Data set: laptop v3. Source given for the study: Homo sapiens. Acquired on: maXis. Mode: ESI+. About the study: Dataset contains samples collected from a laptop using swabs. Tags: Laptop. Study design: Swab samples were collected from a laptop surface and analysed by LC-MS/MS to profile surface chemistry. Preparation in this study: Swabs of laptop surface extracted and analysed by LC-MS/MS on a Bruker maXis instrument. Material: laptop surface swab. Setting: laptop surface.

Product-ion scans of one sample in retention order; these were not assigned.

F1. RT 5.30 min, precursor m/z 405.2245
# Very strong, > 70 %
405.222
# Medium, 10–30 %
105.030	111.083	119.080	127.092	131.093	141.066	149.059	150.060	151.104	155.090	156.179	169.986	181.052	183.116	211.144	235.137	237.029	265.099	281.135	293.137	403.253

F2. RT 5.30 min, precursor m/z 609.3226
# Very strong, > 70 %
337.103	609.320
# Strong, 30–70 %
109.100	209.118	213.059	338.108	405.225	607.345
# Medium, 10–30 %
145.064	158.111	189.092	194.073	195.139	199.106	250.096	293.210	297.124	339.108	423.226	427.352	590.276	606.359

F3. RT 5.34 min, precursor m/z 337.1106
# Very strong, > 70 %
105.033	160.992
# Strong, 30–70 %
94.075	105.074	120.990	135.045	147.990	149.059	161.088	161.992	178.018	180.029	190.994	191.102	203.108	215.022	227.066	231.090	254.065	259.120	274.720	319.203

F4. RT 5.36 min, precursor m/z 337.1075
# Very strong, > 70 %
337.104
# Medium, 10–30 %
107.052	107.087	111.043	121.111	147.081	155.048	167.107	178.999	179.091	181.076	187.071	197.044	211.063
# Weak, ≤ 10 %
75.100	106.042	155.083	181.055	219.139	248.009	309.704	335.217

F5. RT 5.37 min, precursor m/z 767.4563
# Very strong, > 70 %
767.457
# Medium, 10–30 %
211.095	437.214	579.350	580.343
# Weak, ≤ 10 %
125.096	135.081	151.114	171.101	212.102	213.114	227.130	353.227	381.222	423.193	439.229	455.232	493.336	505.315	593.367	749.445	765.429

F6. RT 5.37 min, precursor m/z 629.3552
# Very strong, > 70 %
227.128	337.102
# Strong, 30–70 %
107.087	125.094	317.210
# Medium, 10–30 %
97.109	109.064	135.115	149.060	151.112	163.068	181.117	183.102	195.118	228.136	319.190	319.222	415.235	438.261	441.251	527.259	591.359

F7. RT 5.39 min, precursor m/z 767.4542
# Very strong, > 70 %
767.454
# Medium, 10–30 %
171.101	227.129	353.229	411.231	437.216	579.352	765.434
# Weak, ≤ 10 %
125.093	163.072	189.115	207.104	228.132	335.205	438.220	455.227	579.289	580.355	581.356	749.437	764.431	764.466

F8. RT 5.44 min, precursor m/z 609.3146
# Very strong, > 70 %
609.323
# Strong, 30–70 %
337.106	607.329	607.371
# Medium, 10–30 %
145.062	149.098	151.041	167.105	171.099	223.078	253.086	253.117	261.130	263.098	264.153	267.154	270.115	279.136	309.113	339.258	421.216	574.265

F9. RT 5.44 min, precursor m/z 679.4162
# Very strong, > 70 %
679.418
# Strong, 30–70 %
491.308	677.397
# Medium, 10–30 %
119.083	163.108	165.098	179.103	184.073	187.143	209.111	227.128	263.126	276.198	337.102	352.207	365.128	365.229	367.251	493.249	535.319	636.384	676.376

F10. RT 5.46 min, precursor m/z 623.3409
# Very strong, > 70 %
621.356	623.343
# Strong, 30–70 %
171.105	621.392
# Medium, 10–30 %
97.104	163.108	187.111	191.109	209.111	209.133	227.130	259.822	279.188	319.698	325.197	413.244	421.261	437.209	438.217	577.424	620.281	620.388

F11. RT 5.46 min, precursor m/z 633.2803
# Very strong, > 70 %
633.282
# Strong, 30–70 %
320.140
# Medium, 10–30 %
161.101	247.070	303.129	447.244	631.270	631.348	631.406
# Weak, ≤ 10 %
163.110	187.116	217.164	305.178	321.140	323.213	349.190	363.187	408.182	435.275	437.203	449.260	477.268

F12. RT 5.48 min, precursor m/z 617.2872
# Very strong, > 70 %
617.287
# Medium, 10–30 %
615.343
# Weak, ≤ 10 %
171.102	175.068	209.141	218.069	227.128	263.144	293.167	303.156	307.189	331.181	334.207	361.191	361.230	363.214	397.216	419.967	503.306	569.307	615.267	615.386

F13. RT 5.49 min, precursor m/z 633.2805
# Very strong, > 70 %
633.282
# Strong, 30–70 %
320.140
# Medium, 10–30 %
110.071	183.119	247.075	321.142	631.352	631.409
# Weak, ≤ 10 %
185.129	193.121	223.134	227.125	261.095	323.192	329.172	337.099	349.198	367.206	378.238	427.235	447.231	477.327

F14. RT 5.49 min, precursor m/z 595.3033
# Very strong, > 70 %
211.077	593.331
# Strong, 30–70 %
105.067	107.048	145.066	149.059	157.065	207.079	221.092	223.075	227.071	237.091	241.082	247.108	253.083	261.127	264.148	279.138	280.142	295.139	385.174	559.283

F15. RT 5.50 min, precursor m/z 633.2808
# Very strong, > 70 %
633.280
# Strong, 30–70 %
320.134
# Medium, 10–30 %
105.069	131.093	159.110	227.131	303.136	319.183	321.143	321.218	337.225	467.287	609.321	631.355	631.411
# Weak, ≤ 10 %
123.042	262.094	307.198	323.185	336.219	377.229	477.305

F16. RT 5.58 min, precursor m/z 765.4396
# Very strong, > 70 %
765.435
# Strong, 30–70 %
577.324
# Medium, 10–30 %
125.097	193.124	211.091	227.127	351.214	353.226	437.213	455.217	763.424
# Weak, ≤ 10 %
121.105	171.102	245.133	267.146	380.218	393.254	605.362	665.346	761.386	762.409	762.468

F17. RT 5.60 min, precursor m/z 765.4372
# Very strong, > 70 %
765.441
# Medium, 10–30 %
171.099	189.115	211.093	227.130	289.137	351.215	353.207	437.216	493.287	518.327	579.359	593.333	595.324	762.433	763.418	763.474
# Weak, ≤ 10 %
109.099	193.120	339.173	459.245	578.335

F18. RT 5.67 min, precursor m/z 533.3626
# Very strong, > 70 %
531.363	533.370
# Medium, 10–30 %
107.090	179.110	205.086	249.149	267.160	418.269	530.320	531.293
# Weak, ≤ 10 %
97.094	117.068	175.103	193.119	209.118	267.094	278.135	293.161	309.159	313.164	333.203	530.352

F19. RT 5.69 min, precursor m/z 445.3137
# Very strong, > 70 %
445.312
# Medium, 10–30 %
307.151	429.260
# Weak, ≤ 10 %
129.074	149.128	159.123	171.105	173.138	179.179	181.125	201.059	204.119	211.139	213.137	214.099	243.145	249.144	257.162	263.157	265.196	267.221	333.203

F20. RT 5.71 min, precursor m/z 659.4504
# Very strong, > 70 %
255.175	365.140
# Strong, 30–70 %
107.086	121.065	123.078	147.081	147.115	171.122	184.073	185.095	195.119	197.095	199.110	215.147	225.162	227.141	241.160	265.160	314.226	347.185	485.320	657.401

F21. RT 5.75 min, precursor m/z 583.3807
# Very strong, > 70 %
583.379
# Strong, 30–70 %
581.361
# Weak, ≤ 10 %
87.873	127.036	151.107	153.091	156.082	163.112	172.111	182.159	189.117	197.128	237.197	239.137	241.140	245.141	265.760	297.134	365.133	395.279	396.283	580.348

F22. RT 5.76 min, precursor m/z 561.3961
# Very strong, > 70 %
227.128
# Strong, 30–70 %
171.098	245.140	249.146	291.186	293.142	293.209	345.200	525.375	559.315
# Medium, 10–30 %
193.124	208.207	209.082	209.103	298.173	445.245	459.276	485.269	505.306	507.369	545.346	559.385

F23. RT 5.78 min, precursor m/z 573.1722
# Very strong, > 70 %
573.171
# Weak, ≤ 10 %
93.073	119.087	125.097	133.098	153.128	162.064	165.093	209.079	233.077	234.111	272.174	319.155	319.197	365.135	381.097	461.259	501.299	517.320	555.320	571.304	571.374

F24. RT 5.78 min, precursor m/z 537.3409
# Very strong, > 70 %
537.336
# Strong, 30–70 %
193.121
# Medium, 10–30 %
95.052	133.102	135.078	147.117	151.072	179.144	202.129	209.090	215.130	267.163	320.199	337.185	345.241	347.220	421.263	449.226	463.255	534.358	535.319	535.352

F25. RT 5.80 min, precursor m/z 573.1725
# Very strong, > 70 %
573.172
# Medium, 10–30 %
233.079
# Weak, ≤ 10 %
105.034	132.996	145.105	148.088	149.060	149.097	173.127	192.813	227.125	265.144	283.157	369.259	381.089	385.231	451.139	452.138	529.344	556.418	559.317	570.383

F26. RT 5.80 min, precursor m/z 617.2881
# Very strong, > 70 %
617.286
# Medium, 10–30 %
163.114	167.107	320.224	349.236	411.253	615.356	615.415
# Weak, ≤ 10 %
165.129	215.146	227.130	265.163	277.128	321.242	335.180	337.234	365.142	367.172	481.240	483.262	614.309	614.365

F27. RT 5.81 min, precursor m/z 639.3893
# Very strong, > 70 %
639.388
# Strong, 30–70 %
637.406
# Medium, 10–30 %
93.069	95.082	131.090	159.119	177.094	197.129	221.130	225.122	253.202	295.148	321.229	377.223	418.320	435.322	452.274	466.301	620.353	636.345	636.454	637.363

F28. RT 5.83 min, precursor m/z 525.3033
# Very strong, > 70 %
525.305
# Medium, 10–30 %
61.910	81.874	100.087	131.089	139.115	148.122	151.951	165.129	171.102	184.085	192.103	193.122	229.156	243.154	278.845	293.209	337.211	417.196	429.272	522.328	523.323

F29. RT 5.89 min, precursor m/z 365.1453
# Very strong, > 70 %
105.033	243.097
# Medium, 10–30 %
62.979	82.022	114.058	121.928	137.021	149.060	149.097	158.084	160.984	173.127	179.003	180.008	188.073	193.769	197.014	242.919	244.104	263.014	288.015	301.216

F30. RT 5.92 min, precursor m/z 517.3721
# Very strong, > 70 %
227.128
# Strong, 30–70 %
245.141	517.372
# Medium, 10–30 %
50.924	97.102	125.096	135.085	160.990	167.074	177.172	225.108	228.132	234.154	269.070	311.258	313.213	329.266	331.184	479.236	479.267	481.354	502.921

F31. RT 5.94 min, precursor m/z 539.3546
# Very strong, > 70 %
539.354
# Medium, 10–30 %
113.066	123.079	127.109	184.074	211.092	227.125	335.216	365.132	537.341
# Weak, ≤ 10 %
121.098	128.134	153.019	174.133	223.089	241.087	279.164	292.239	331.176	365.187	475.348	536.354

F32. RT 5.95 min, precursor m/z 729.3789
# Very strong, > 70 %
727.439	727.454
# Strong, 30–70 %
151.072	227.130	255.162	351.244	365.136	469.359
# Medium, 10–30 %
156.100	173.098	187.114	213.114	219.106	242.168	387.288	389.229	413.255	455.367	521.317	547.362	725.452	726.460

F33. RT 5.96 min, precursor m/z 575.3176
# Very strong, > 70 %
575.317
# Medium, 10–30 %
331.187	365.137	573.307
# Weak, ≤ 10 %
125.094	135.079	173.127	181.127	209.080	332.193	347.219	353.191	366.142	369.223	387.211	391.216	393.222	435.205	460.269	508.336	572.339	573.386

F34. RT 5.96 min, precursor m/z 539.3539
# Very strong, > 70 %
539.355
# Medium, 10–30 %
125.097	166.094	184.075	211.092	291.196	351.244	537.341
# Weak, ≤ 10 %
107.086	123.053	137.026	145.098	147.122	153.125	166.124	171.108	260.136	262.186	271.253	276.198	484.321	511.407

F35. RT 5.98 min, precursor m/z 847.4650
# Very strong, > 70 %
847.466
# Medium, 10–30 %
171.099	181.119	211.092	347.092	403.279	429.172	591.221	592.221	659.366	685.412	807.986	843.471
# Weak, ≤ 10 %
95.086	137.097	167.105	405.135	409.239	497.310	498.317	743.367	844.490

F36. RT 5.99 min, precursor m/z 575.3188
# Very strong, > 70 %
575.315
# Medium, 10–30 %
261.107	267.152	573.391
# Weak, ≤ 10 %
105.066	122.062	153.088	209.106	227.130	263.120	267.124	275.195	283.146	321.175	331.186	332.189	387.215	417.237	435.196	472.746	559.375	573.324

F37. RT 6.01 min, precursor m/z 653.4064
# Very strong, > 70 %
653.402
# Strong, 30–70 %
184.074
# Weak, ≤ 10 %
107.085	124.999	135.081	151.114	163.112	185.074	185.122	186.086	188.106	211.072	273.147	279.171	317.153	447.282	465.299	466.299	635.391	639.399	650.435	651.410

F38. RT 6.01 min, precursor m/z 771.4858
# Very strong, > 70 %
771.485
# Weak, ≤ 10 %
125.093	171.064	227.127	243.115	275.204	299.157	331.167	365.136	367.222	425.243	429.246	435.218	459.323	473.278	479.250	599.356	685.385	686.391	725.384	769.458	769.515

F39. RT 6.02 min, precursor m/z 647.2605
# Very strong, > 70 %
184.077	335.122	365.133	366.139	645.392
# Strong, 30–70 %
121.101	139.075	159.117	163.109	176.149	197.132	201.148	207.116	213.111	319.227	333.161	336.126	337.096	337.139	475.305	491.261	509.763

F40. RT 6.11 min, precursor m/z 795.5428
# Very strong, > 70 %
795.545
# Weak, ≤ 10 %
107.106	179.106	189.091	191.109	197.135	267.113	339.197	351.210	520.350	529.220	534.337	535.343	537.369	538.382	541.315	639.356	777.511	791.467	792.473	793.470	793.515

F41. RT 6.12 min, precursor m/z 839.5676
# Very strong, > 70 %
839.569
# Weak, ≤ 10 %
91.058	121.062	121.099	136.166	147.090	154.089	183.084	184.075	227.126	333.213	431.223	467.253	487.321	510.322	531.312	539.341	548.366	575.502	836.465	837.524	837.561

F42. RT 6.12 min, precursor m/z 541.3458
# Very strong, > 70 %
541.345
# Weak, ≤ 10 %
152.147	155.108	166.092	173.106	175.083	191.105	198.135	201.157	227.131	242.158	267.154	295.225	307.217	319.224	337.280	375.174	397.240	418.261	456.263	538.342	539.352

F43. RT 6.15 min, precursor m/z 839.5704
# Very strong, > 70 %
839.567
# Weak, ≤ 10 %
175.111	193.121	214.128	227.124	247.130	289.197	310.152	319.225	353.229	413.261	413.334	487.272	500.235	577.345	683.220	704.910	721.486	739.435	811.653	837.512	837.908

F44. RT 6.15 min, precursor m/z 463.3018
# Very strong, > 70 %
463.302
# Medium, 10–30 %
333.184	461.299
# Weak, ≤ 10 %
127.039	147.116	149.094	159.113	173.101	193.115	217.203	237.154	250.172	263.160	283.179	283.206	338.163	340.704	377.200	377.235	389.283	431.274	461.290

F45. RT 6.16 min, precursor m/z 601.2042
# Very strong, > 70 %
601.204
# Medium, 10–30 %
233.079	381.093
# Weak, ≤ 10 %
105.035	109.106	121.104	163.074	171.005	184.102	193.113	215.042	234.083	237.160	255.141	261.105	283.256	295.185	382.101	479.167	480.176	563.351	599.363

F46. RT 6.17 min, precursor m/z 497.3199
# Very strong, > 70 %
497.320
# Weak, ≤ 10 %
109.103	126.100	142.993	179.107	199.842	209.118	217.143	225.806	272.175	309.179	323.871	329.749	339.255	348.155	354.211	432.281	459.258	479.367	480.367	495.275	495.338

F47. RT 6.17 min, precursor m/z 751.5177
# Very strong, > 70 %
751.514
# Weak, ≤ 10 %
124.997	184.073	185.083	199.132	267.122	335.185	397.210	407.240	407.329	437.218	445.244	453.297	562.338	563.349	631.420	685.401	698.415	719.552	732.447	747.434	749.443

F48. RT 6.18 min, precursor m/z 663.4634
# Very strong, > 70 %
663.464
# Medium, 10–30 %
184.073
# Weak, ≤ 10 %
107.085	121.102	123.073	142.093	167.112	185.097	233.111	272.152	337.172	365.137	394.294	405.270	466.269	487.344	493.322	547.378	612.541	660.397	661.368	661.424

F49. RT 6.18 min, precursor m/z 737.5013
# Very strong, > 70 %
737.498
# Medium, 10–30 %
735.450
# Weak, ≤ 10 %
133.104	143.105	161.101	169.112	171.097	184.073	227.127	251.205	353.193	389.224	477.275	494.345	545.297	551.344	562.354	577.328	733.399	733.458	733.508	734.411

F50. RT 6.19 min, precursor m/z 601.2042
# Very strong, > 70 %
601.206
# Strong, 30–70 %
381.093
# Medium, 10–30 %
233.078	479.167
# Weak, ≤ 10 %
98.070	105.034	135.119	149.059	157.024	171.041	191.103	231.070	234.080	261.110	319.232	382.096	383.099	480.171	481.165	489.270	599.358	599.427

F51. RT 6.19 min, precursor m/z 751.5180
# Very strong, > 70 %
751.516
# Weak, ≤ 10 %
133.100	171.099	181.088	209.152	233.081	293.213	339.248	361.212	365.140	383.187	407.237	409.240	453.245	517.315	561.381	563.349	593.356	607.348	621.368	747.458	749.441

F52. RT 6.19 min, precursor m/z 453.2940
# Very strong, > 70 %
453.293
# Weak, ≤ 10 %
107.090	121.100	125.097	131.088	133.090	171.111	175.150	185.129	193.121	227.108	263.215	275.142	290.165	301.192	319.221	323.688	333.213	395.254	450.289	450.479	451.299

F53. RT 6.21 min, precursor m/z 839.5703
# Very strong, > 70 %
839.570
# Weak, ≤ 10 %
107.085	109.102	125.099	184.072	225.124	227.128	263.179	289.169	323.181	333.194	341.163	389.260	417.306	461.292	511.340	555.333	761.448	823.592	827.691	837.465	837.531

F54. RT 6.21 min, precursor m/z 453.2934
# Very strong, > 70 %
453.294
# Weak, ≤ 10 %
88.036	121.103	123.106	209.130	234.199	245.190	247.215	248.041	249.144	267.153	270.707	293.206	299.198	430.753	431.273	435.350	450.273	450.293	450.303	450.786	451.290

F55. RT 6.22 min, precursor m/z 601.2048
# Very strong, > 70 %
601.203
# Strong, 30–70 %
233.079	381.093
# Medium, 10–30 %
234.080	382.092	479.167
# Weak, ≤ 10 %
105.038	191.099	213.163	218.072	261.152	267.136	313.189	325.240	365.136	366.189	377.229	466.961	536.247	563.863	599.346	599.368

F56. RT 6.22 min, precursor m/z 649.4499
# Very strong, > 70 %
649.447
# Medium, 10–30 %
647.412
# Weak, ≤ 10 %
105.068	119.084	161.136	171.053	209.111	213.114	221.104	225.124	263.191	345.196	347.176	365.134	441.308	449.268	454.307	461.285	492.315	593.313	646.420	646.491

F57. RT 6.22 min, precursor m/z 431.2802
# Very strong, > 70 %
431.279
# Weak, ≤ 10 %
123.040	140.161	147.119	161.091	161.144	169.097	181.154	182.960	183.143	213.122	274.226	290.121	311.285	393.357	411.365	418.786	428.286	428.768	429.272	429.315	429.386

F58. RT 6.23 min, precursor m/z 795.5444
# Very strong, > 70 %
795.543
# Weak, ≤ 10 %
109.103	133.104	161.094	181.046	185.098	189.124	191.176	227.123	269.184	281.190	289.194	453.252	524.338	611.311	613.363	695.737	782.810	792.456	793.468	793.519	793.614

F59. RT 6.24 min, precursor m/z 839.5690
# Very strong, > 70 %
839.568
# Weak, ≤ 10 %
107.050	119.088	125.096	137.096	197.138	245.146	249.187	250.106	257.114	281.146	289.204	316.176	319.943	369.207	463.269	513.354	579.339	835.445	836.449	837.517	837.534

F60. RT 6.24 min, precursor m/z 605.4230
# Very strong, > 70 %
605.421
# Weak, ≤ 10 %
120.058	135.082	156.052	159.138	175.072	177.125	203.105	205.014	285.193	289.200	304.282	333.245	375.202	417.322	431.289	499.310	542.907	568.330	585.352	602.194	603.381
